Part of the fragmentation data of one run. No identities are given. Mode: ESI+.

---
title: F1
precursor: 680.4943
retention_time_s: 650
m_z: [99.0855, 117.0955, 175.1370, 233.1788, 375.2359, 389.2540, 402.2628, 409.2697, 431.2800, 433.2784, 438.2896, 447.2945, 460.3044, 467.3115, 489.3234, 491.3218, 505.3349, 549.3633, 563.3763, 607.4037, 621.4203, 665.4472, 677.4582, 677.7107, 677.7953, 677.9628, 678.4587, 678.7011]
y: [435, 945, 850, 412, 471, 562, 458, 504, 566, 690, 462, 838, 405, 406, 436, 592, 604, 659, 640, 543, 642, 510, 1000, 502, 470, 517, 484, 433]

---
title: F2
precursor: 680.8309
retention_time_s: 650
m_z: [117.0960, 157.1264, 175.1380, 233.1779, 373.2422, 375.2375, 380.2505, 389.2528, 402.2621, 409.2711, 431.2821, 433.2797, 438.2916, 447.2959, 467.3116, 489.3264, 491.3226, 496.3329, 505.3374, 549.3649, 563.3804, 607.4047, 621.4214, 665.4447, 677.4551, 677.7134, 677.7983, 678.4590]
y: [1000, 462, 763, 365, 376, 399, 422, 689, 423, 402, 575, 650, 524, 855, 444, 472, 612, 364, 671, 536, 579, 608, 607, 611, 498, 391, 349, 454]

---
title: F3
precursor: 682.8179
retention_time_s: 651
m_z: [117.0960, 175.1386, 186.1291, 373.2421, 375.2388, 380.2498, 389.2532, 402.2636, 409.2714, 431.2831, 433.2799, 438.2921, 438.7939, 447.2947, 460.3041, 467.3116, 489.3265, 491.3231, 496.3338, 505.3365, 518.3463, 549.3627, 563.3783, 607.4062, 621.4200, 665.4465, 679.4609, 680.4708]
y: [904, 469, 440, 440, 529, 464, 763, 665, 654, 814, 771, 682, 475, 1000, 689, 689, 796, 548, 576, 682, 467, 480, 683, 550, 787, 792, 775, 447]

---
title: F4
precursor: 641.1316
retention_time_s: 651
m_z: [87.0494, 99.0850, 115.0811, 117.0957, 157.1087, 157.1275, 175.1376, 186.1292, 233.1786, 313.2018, 331.2108, 351.2279, 371.2448, 380.2501, 389.2543, 409.2697, 409.7738, 438.2904, 447.2960, 448.2993, 467.3120, 496.3341, 505.3379, 525.3522, 563.3785, 564.3834, 621.4210, 622.4254]
y: [189, 277, 226, 730, 270, 271, 567, 186, 332, 270, 256, 197, 227, 385, 791, 429, 203, 487, 1000, 267, 258, 306, 895, 212, 699, 193, 789, 200]

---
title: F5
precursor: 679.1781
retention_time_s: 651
m_z: [115.0809, 117.0960, 157.1265, 175.1375, 233.1783, 373.2400, 375.2388, 380.2505, 389.2539, 402.2634, 409.2700, 431.2826, 433.2805, 438.2915, 447.2950, 460.3040, 467.3121, 489.3233, 491.3212, 496.3318, 505.3371, 518.3463, 549.3634, 563.3795, 607.4056, 621.4191, 665.4462, 677.4568]
y: [426, 862, 491, 936, 464, 542, 568, 420, 718, 739, 656, 791, 900, 771, 1000, 734, 739, 653, 734, 414, 924, 501, 592, 817, 724, 853, 823, 636]

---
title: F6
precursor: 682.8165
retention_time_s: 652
m_z: [117.0957, 175.1369, 373.2403, 375.2367, 380.2490, 389.2537, 402.2610, 409.2688, 431.2811, 433.2785, 438.2906, 447.2930, 460.3041, 460.8073, 467.3111, 489.3240, 491.3198, 496.3313, 505.3365, 518.3468, 547.3653, 549.3612, 563.3770, 607.4028, 621.4196, 665.4456, 679.4597, 680.4637]
y: [829, 536, 561, 653, 470, 854, 749, 703, 824, 764, 799, 1000, 758, 398, 684, 744, 743, 508, 880, 535, 465, 575, 682, 557, 779, 674, 891, 439]

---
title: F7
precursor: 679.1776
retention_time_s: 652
m_z: [99.0853, 117.0955, 157.1266, 175.1369, 233.1780, 373.2404, 375.2374, 380.2496, 389.2539, 402.2623, 409.2702, 431.2808, 433.2785, 438.2900, 447.2945, 460.3030, 467.3123, 489.3228, 491.3220, 496.3318, 505.3363, 547.3613, 549.3613, 563.3771, 607.4030, 621.4182, 665.4471, 677.4589]
y: [383, 900, 461, 712, 389, 472, 595, 447, 728, 580, 682, 639, 819, 641, 1000, 819, 585, 741, 751, 515, 789, 395, 678, 735, 669, 724, 782, 504]

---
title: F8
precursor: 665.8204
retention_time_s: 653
m_z: [99.0856, 115.0801, 117.0956, 157.1082, 175.1371, 186.1277, 233.1771, 313.2000, 331.2123, 380.2485, 389.2529, 409.2686, 409.7703, 438.2898, 438.7950, 445.2817, 447.2954, 448.2986, 467.3102, 496.3311, 505.3359, 525.3526, 563.3784, 621.4181, 662.7845, 663.1183, 663.4545, 663.7900]
y: [200, 247, 489, 187, 386, 226, 225, 232, 200, 313, 405, 461, 218, 438, 191, 194, 655, 209, 398, 313, 628, 235, 511, 527, 785, 1000, 587, 289]

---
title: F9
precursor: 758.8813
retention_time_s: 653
m_z: [87.0496, 99.0851, 115.0802, 117.0952, 133.0906, 157.1260, 175.1368, 177.1192, 233.1776, 377.2157, 389.2513, 403.2526, 432.2728, 438.2895, 447.2954, 461.2934, 467.3134, 490.3121, 505.3368, 519.3334, 551.3408, 563.3777, 621.4190, 679.4632, 725.4695, 737.5018, 755.1731, 755.5073]
y: [276, 386, 465, 1000, 384, 571, 885, 353, 483, 282, 421, 335, 323, 361, 446, 361, 365, 306, 462, 315, 285, 431, 471, 399, 366, 434, 308, 305]

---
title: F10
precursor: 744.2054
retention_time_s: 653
m_z: [87.0489, 99.0856, 115.0802, 117.0958, 157.1257, 175.1361, 233.1779, 389.2504, 391.2331, 410.2589, 439.2750, 447.2948, 453.2947, 468.3000, 497.3217, 505.3352, 526.3441, 563.3787, 621.4197, 651.4302, 679.4608, 697.1442, 723.4841, 737.5059, 739.4798, 740.4934, 740.8313, 741.1667]
y: [322, 448, 407, 1000, 422, 857, 537, 371, 330, 316, 293, 469, 289, 293, 339, 435, 397, 338, 378, 312, 366, 282, 297, 374, 373, 276, 357, 437]

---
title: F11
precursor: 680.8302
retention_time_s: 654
m_z: [99.0852, 117.0955, 157.1264, 175.1367, 186.1281, 233.1785, 373.2415, 375.2394, 380.2480, 389.2526, 402.2627, 409.2690, 431.2818, 433.2794, 438.2892, 447.2942, 460.3034, 467.3117, 489.3234, 491.3203, 496.3314, 505.3357, 518.3446, 549.3596, 563.3776, 607.4024, 621.4196, 665.4446]
y: [390, 1000, 441, 693, 352, 321, 319, 474, 408, 663, 536, 545, 642, 948, 543, 933, 660, 478, 549, 727, 443, 805, 407, 679, 662, 690, 774, 798]

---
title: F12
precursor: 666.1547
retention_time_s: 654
m_z: [115.0808, 117.0956, 157.1260, 175.1366, 186.1283, 233.1776, 313.2000, 351.2285, 371.2429, 380.2481, 389.2532, 409.2680, 409.7718, 438.2914, 447.2945, 467.3102, 467.8129, 496.3321, 496.8315, 505.3353, 506.3401, 525.3513, 563.3784, 621.4185, 622.4244, 662.7846, 663.1194, 663.4551]
y: [223, 515, 266, 500, 260, 244, 241, 226, 255, 289, 771, 419, 261, 594, 1000, 494, 214, 465, 223, 822, 226, 319, 628, 801, 271, 271, 524, 266]

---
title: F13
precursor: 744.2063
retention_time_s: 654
m_z: [99.0854, 115.0807, 117.0958, 157.1261, 175.1360, 186.1279, 233.1777, 333.1893, 389.2544, 391.2328, 410.2611, 439.2798, 447.2929, 467.3094, 468.3003, 497.3209, 505.3362, 507.3159, 526.3428, 555.3624, 563.3771, 621.4180, 623.3950, 679.4612, 681.4426, 737.5047, 739.4830, 740.4872]
y: [396, 398, 1000, 520, 794, 288, 480, 325, 344, 339, 410, 410, 694, 324, 385, 364, 450, 328, 367, 290, 467, 469, 296, 415, 348, 431, 483, 349]

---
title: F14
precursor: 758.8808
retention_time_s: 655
m_z: [99.0844, 115.0807, 117.0957, 133.0898, 151.0911, 157.1256, 175.1370, 186.1269, 233.1783, 377.2161, 389.2531, 409.2698, 432.2703, 438.2901, 447.2928, 461.2939, 467.3122, 490.3159, 505.3361, 519.3339, 548.3539, 563.3787, 609.3854, 621.4208, 667.4254, 679.4608, 725.4688, 737.4996]
y: [275, 327, 1000, 377, 279, 365, 678, 295, 435, 358, 382, 290, 301, 281, 551, 311, 299, 455, 494, 353, 336, 396, 336, 346, 322, 535, 387, 413]

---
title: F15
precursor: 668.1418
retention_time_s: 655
m_z: [117.0957, 175.1368, 186.1279, 233.1783, 313.2017, 331.2122, 351.2275, 371.2414, 380.2484, 389.2533, 409.2693, 409.7709, 438.2893, 438.7912, 447.2941, 467.3108, 467.8132, 496.3314, 496.8322, 505.3359, 506.3389, 525.3527, 525.8541, 554.3749, 563.3777, 564.3801, 621.4179, 622.4219]
y: [500, 345, 329, 297, 365, 245, 284, 291, 597, 752, 728, 365, 762, 318, 1000, 694, 391, 661, 268, 749, 265, 433, 254, 261, 733, 269, 737, 321]

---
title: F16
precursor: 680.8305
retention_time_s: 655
m_z: [99.0858, 117.0957, 157.1255, 175.1367, 233.1781, 373.2399, 375.2374, 380.2488, 389.2523, 402.2613, 409.2686, 431.2824, 433.2791, 438.2915, 447.2945, 460.3044, 467.3101, 489.3223, 491.3198, 496.3296, 505.3357, 518.3453, 547.3626, 549.3619, 563.3763, 607.4028, 621.4203, 665.4451]
y: [357, 935, 463, 684, 412, 424, 622, 395, 653, 561, 515, 630, 836, 610, 1000, 663, 538, 567, 782, 368, 819, 400, 354, 616, 811, 682, 851, 825]

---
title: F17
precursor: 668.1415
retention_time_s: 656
m_z: [117.0956, 175.1365, 186.1271, 233.1778, 313.2015, 331.2112, 351.2271, 371.2431, 380.2487, 380.7507, 389.2528, 409.2681, 409.7708, 438.2890, 438.7910, 447.2946, 467.3111, 467.8123, 496.3316, 496.8343, 505.3350, 525.3534, 525.8527, 554.3730, 563.3771, 564.3825, 621.4194, 622.4185]
y: [452, 426, 253, 252, 275, 220, 275, 263, 588, 256, 695, 671, 304, 706, 335, 1000, 707, 341, 588, 303, 702, 390, 233, 267, 674, 233, 777, 299]

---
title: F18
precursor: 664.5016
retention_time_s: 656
m_z: [117.0954, 157.1263, 175.1369, 186.1282, 233.1780, 313.2005, 351.2290, 371.2424, 380.2488, 389.2529, 409.2692, 409.7709, 438.2899, 438.7913, 447.2947, 448.2965, 467.3106, 467.8127, 496.3313, 496.8335, 505.3367, 506.3395, 525.3533, 554.3719, 563.3777, 564.3799, 621.4191, 622.4221]
y: [506, 227, 429, 222, 267, 298, 252, 231, 430, 698, 620, 238, 687, 311, 1000, 213, 546, 277, 450, 238, 791, 250, 324, 212, 764, 246, 716, 266]

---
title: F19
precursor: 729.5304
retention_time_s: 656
m_z: [87.0495, 99.0856, 117.0955, 157.1270, 175.1369, 233.1780, 389.2543, 405.2461, 409.2683, 417.2654, 424.2741, 431.2807, 433.2796, 446.2865, 447.2939, 463.2881, 467.3127, 475.3085, 504.3304, 505.3344, 521.3297, 563.3762, 621.4165, 637.4118, 679.4601, 695.4573, 709.4718, 726.4863]
y: [300, 407, 1000, 617, 696, 632, 505, 494, 351, 356, 296, 301, 288, 426, 706, 421, 411, 478, 540, 580, 330, 403, 461, 320, 572, 438, 302, 393]

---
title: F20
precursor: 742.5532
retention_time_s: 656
m_z: [99.0856, 115.0805, 117.0956, 157.1262, 175.1373, 233.1790, 380.2476, 381.2376, 389.2529, 391.2329, 409.2703, 410.2598, 438.2905, 439.2795, 447.2944, 467.3106, 468.3016, 497.3242, 505.3354, 526.3412, 555.3649, 563.3760, 621.4161, 679.4626, 681.4438, 737.5035, 739.4859, 740.4904]
y: [507, 342, 1000, 487, 684, 380, 331, 377, 398, 342, 419, 435, 377, 583, 601, 380, 509, 598, 512, 466, 337, 515, 523, 480, 434, 618, 480, 526]

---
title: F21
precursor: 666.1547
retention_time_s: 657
m_z: [117.0957, 157.1269, 175.1375, 186.1280, 233.1785, 313.2014, 331.2120, 351.2284, 371.2432, 380.2486, 389.2534, 409.2701, 438.2910, 438.7931, 447.2948, 448.2979, 467.3117, 467.8120, 496.3323, 496.8350, 505.3369, 506.3388, 525.3539, 554.3741, 563.3779, 564.3810, 621.4194, 622.4228]
y: [616, 254, 463, 264, 261, 243, 272, 244, 239, 489, 725, 611, 652, 290, 1000, 275, 550, 282, 484, 252, 874, 272, 299, 227, 829, 249, 892, 296]

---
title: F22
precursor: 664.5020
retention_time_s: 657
m_z: [117.0962, 157.1265, 175.1372, 186.1282, 233.1781, 313.2013, 331.2118, 351.2289, 371.2436, 380.2493, 389.2539, 409.2707, 409.7717, 438.2906, 438.7931, 447.2946, 448.2985, 467.3114, 467.8129, 496.3322, 496.8363, 505.3362, 525.3544, 554.3757, 563.3785, 564.3818, 621.4200, 622.4241]
y: [532, 225, 453, 230, 237, 272, 273, 226, 280, 477, 728, 640, 240, 692, 327, 1000, 222, 684, 323, 508, 276, 896, 342, 260, 750, 232, 865, 281]

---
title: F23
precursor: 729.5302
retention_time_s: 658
m_z: [99.0855, 115.0798, 117.0955, 157.1262, 175.1371, 186.1282, 233.1784, 389.2538, 405.2495, 409.2716, 417.2680, 438.2928, 446.2888, 447.2950, 463.2901, 467.3116, 475.3084, 504.3315, 505.3379, 521.3295, 533.3499, 562.3735, 563.3774, 579.3746, 621.4216, 637.4178, 679.4624, 695.4587]
y: [469, 468, 1000, 688, 999, 382, 623, 500, 454, 401, 560, 430, 666, 740, 409, 354, 491, 458, 636, 395, 381, 361, 657, 426, 653, 464, 669, 621]

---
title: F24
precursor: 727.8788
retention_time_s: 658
m_z: [99.0855, 115.0802, 117.0960, 157.1262, 175.1365, 233.1797, 388.2459, 389.2526, 405.2499, 409.2701, 417.2651, 438.2907, 446.2879, 447.2961, 463.2897, 467.3111, 475.3089, 496.3335, 504.3300, 505.3371, 533.3516, 563.3766, 579.3732, 621.4189, 637.4131, 679.4636, 695.4575, 725.4906]
y: [454, 423, 1000, 444, 829, 577, 378, 499, 510, 622, 422, 494, 642, 782, 440, 455, 521, 439, 474, 671, 383, 603, 380, 556, 451, 546, 496, 374]

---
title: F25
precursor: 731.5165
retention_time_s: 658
m_z: [117.0960, 157.1255, 175.1373, 233.1777, 380.2506, 388.2472, 389.2535, 405.2481, 409.2690, 417.2682, 438.2916, 446.2873, 447.2954, 460.3034, 467.3109, 475.3074, 496.3337, 504.3291, 504.8314, 505.3354, 533.3515, 562.3720, 563.3794, 579.3720, 621.4227, 637.4120, 679.4612, 695.4589]
y: [1000, 623, 701, 487, 510, 532, 674, 539, 672, 856, 585, 858, 976, 560, 664, 854, 568, 729, 502, 828, 491, 488, 835, 529, 732, 466, 705, 680]

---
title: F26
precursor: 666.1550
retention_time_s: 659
m_z: [117.0965, 157.1272, 175.1384, 186.1300, 313.2035, 331.2152, 351.2306, 371.2455, 380.2513, 389.2565, 409.2719, 409.7737, 438.2931, 438.7946, 447.2982, 448.3019, 467.3134, 467.8163, 496.3356, 496.8380, 505.3401, 506.3451, 525.3567, 554.3777, 563.3814, 564.3847, 621.4232, 622.4273]
y: [561, 206, 451, 241, 269, 257, 226, 205, 419, 701, 540, 268, 609, 331, 1000, 239, 539, 311, 452, 250, 888, 221, 342, 256, 772, 234, 905, 281]

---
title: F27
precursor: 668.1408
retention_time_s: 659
m_z: [117.0964, 157.1089, 175.1381, 186.1297, 313.2040, 331.2141, 351.2305, 371.2463, 380.2515, 389.2560, 409.2728, 409.7741, 438.2932, 438.7956, 447.2979, 467.3149, 467.8156, 496.3355, 496.8371, 505.3396, 525.3572, 525.8587, 554.3780, 563.3823, 564.3853, 621.4241, 622.4280, 668.1315]
y: [78, 41, 63, 51, 54, 43, 49, 43, 92, 121, 128, 56, 138, 65, 157, 114, 54, 96, 46, 129, 59, 42, 44, 107, 39, 140, 51, 1000]

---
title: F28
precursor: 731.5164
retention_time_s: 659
m_z: [99.0864, 115.0811, 117.0967, 157.1273, 175.1382, 380.2513, 388.2490, 389.2560, 405.2506, 409.2712, 417.2716, 438.2944, 446.2911, 446.7906, 447.2975, 463.2922, 467.3129, 475.3125, 496.3356, 504.3335, 504.8351, 505.3400, 533.3555, 563.3825, 621.4266, 679.4654, 695.4625, 731.5063]
y: [49, 41, 70, 45, 66, 44, 51, 59, 52, 69, 77, 56, 82, 40, 73, 47, 51, 67, 46, 72, 42, 72, 50, 72, 63, 71, 57, 1000]

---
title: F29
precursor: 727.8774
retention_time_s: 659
m_z: [87.0498, 99.0864, 117.0965, 157.1273, 175.1382, 233.1796, 380.2484, 388.2499, 389.2545, 405.2519, 409.2720, 417.2689, 438.2947, 446.2917, 447.2964, 463.2929, 467.3155, 475.3116, 504.3330, 505.3407, 533.3546, 563.3818, 579.3783, 621.4244, 637.4169, 679.4673, 695.4599, 725.4924]
y: [408, 562, 1000, 544, 802, 582, 432, 514, 584, 509, 564, 656, 532, 655, 750, 546, 545, 601, 622, 731, 515, 654, 457, 758, 593, 629, 470, 401]

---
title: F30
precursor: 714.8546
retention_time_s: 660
m_z: [115.0807, 117.0964, 157.1274, 175.1390, 186.1296, 233.1798, 361.2258, 380.2519, 389.2586, 419.2669, 424.2787, 438.2932, 447.2989, 453.2994, 467.3161, 477.3084, 482.3173, 505.3398, 511.3426, 535.3474, 563.3815, 593.3942, 621.4244, 651.4343, 667.4637, 667.7977, 679.4653, 709.4812]
y: [332, 1000, 551, 685, 325, 431, 360, 363, 602, 563, 476, 388, 663, 482, 436, 478, 673, 616, 421, 494, 593, 365, 537, 458, 444, 448, 564, 540]

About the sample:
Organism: Mus musculus
Acquired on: impact
Infection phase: pre
Time: day 0 post-infection
Treatment: Trypanosoma cruzi infection (CL+Luc)
Method: LC-MS C18 positive ESI, maXis Impact
Material: feces
Latitude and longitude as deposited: 32.84 N, 117.26 W
Health: Chagas disease (infected)
Extract: 50% methanol
Accession: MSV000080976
